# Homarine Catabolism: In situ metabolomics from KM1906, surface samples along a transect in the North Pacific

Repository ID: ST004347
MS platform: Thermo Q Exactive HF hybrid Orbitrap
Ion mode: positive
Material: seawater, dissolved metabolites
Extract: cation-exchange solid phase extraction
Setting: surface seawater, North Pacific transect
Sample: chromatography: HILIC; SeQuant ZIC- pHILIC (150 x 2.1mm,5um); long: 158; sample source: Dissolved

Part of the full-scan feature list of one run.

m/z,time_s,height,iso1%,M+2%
329.280,685,1.6e4,-,-
656.948,685,1.6e4,-,-
170.154,685,1.5e4,-,-
161.009,686,2.3e4,-,-
333.130,686,1.6e4,-,-
127.112,686,1.4e4,-,-
374.041,687,3.9e4,-,-
556.989,687,3.0e4,-,-
765.071,687,2.4e4,-,-
377.042,687,2.3e4,-,-
570.985,687,2.2e4,-,-
66.035,687,1.9e4,-,-
452.018,687,1.6e4,-,-
98.060,687,1.5e4,-,-
143.011,687,1.4e4,-,-
60.058,688,5.0e4,-,-
125.082,688,1.8e4,-,-
122.060,688,1.7e4,-,-
357.099,688,1.5e4,-,-
185.117,688,1.5e4,-,-
635.967,688,1.5e4,-,-
150.091,688,1.4e4,-,-
419.001,689,6.3e4,-,-
145.097,689,2.6e4,-,-
391.011,689,2.6e4,-,-
112.095,689,1.8e4,-,-
166.050,689,1.8e4,-,-
412.994,689,1.7e4,-,-
113.060,689,1.7e4,-,-
128.107,689,1.6e4,-,-
73.065,689,1.6e4,-,-
509.011,690,6.3e4,31,-
727.086,690,4.3e4,-,-
96.056,690,3.6e4,-,-
648.963,690,2.3e4,-,-
142.996,690,1.9e4,-,-
105.034,690,1.7e4,-,-
473.056,690,1.7e4,-,-
144.077,690,1.6e4,-,-
192.087,690,1.5e4,-,-
530.993,691,5.5e4,-,-
416.051,691,2.3e4,-,-
198.185,691,2.1e4,-,-
496.979,691,1.8e4,-,-
261.144,691,1.6e4,-,-
564.144,691,1.4e4,-,-
705.104,692,4.5e4,-,-
634.966,692,3.0e4,-,-
749.068,692,2.0e4,-,-
227.274,692,1.7e4,-,-
126.092,692,1.6e4,-,-
189.087,692,1.5e4,-,-
73.040,692,1.5e4,-,-
430.996,693,3.5e4,-,-
133.134,693,2.1e4,-,-
246.099,693,1.9e4,-,-
137.057,693,1.8e4,-,-
712.944,693,1.7e4,-,-
198.128,693,1.5e4,-,-
340.348,693,1.5e4,-,-
89.060,693,1.4e4,-,-
144.081,693,1.4e4,-,-
143.107,693,1.8e4,-,-
430.036,693,1.6e4,-,-
249.185,694,1.8e4,-,-
170.118,694,1.5e4,-,-
159.065,694,1.5e4,-,-
578.971,695,1.9e4,-,-
179.064,695,1.5e4,-,-
107.061,696,2.1e4,-,-
547.916,696,1.6e4,-,-
152.128,696,1.5e4,-,-
124.041,698,1.6e4,-,-
162.076,698,1.5e4,-,-
315.301,699,2.1e4,-,-
99.067,699,1.7e4,-,-
147.080,700,1.6e4,-,-
115.076,701,2.1e4,-,-
193.002,701,1.6e4,-,-
256.166,701,1.4e4,-,-
72.045,702,2.6e4,-,-
360.150,702,2.4e4,-,-
314.147,702,1.8e4,-,-
368.098,702,1.6e4,-,-
272.143,702,1.5e4,-,-
186.953,702,1.5e4,-,-
319.930,703,1.4e4,-,-
166.064,704,1.7e4,-,-
164.981,704,1.6e4,-,-
369.135,704,1.4e4,-,-
150.014,705,4.0e4,-,-
396.395,705,2.0e4,-,-
212.033,705,1.5e4,-,-
315.950,706,3.1e4,-,-
265.960,706,1.5e4,-,-
260.977,707,1.7e4,-,-
210.097,707,4.8e4,-,-
259.943,707,2.1e4,-,-
183.102,707,1.7e4,-,-
171.102,707,1.6e4,-,-
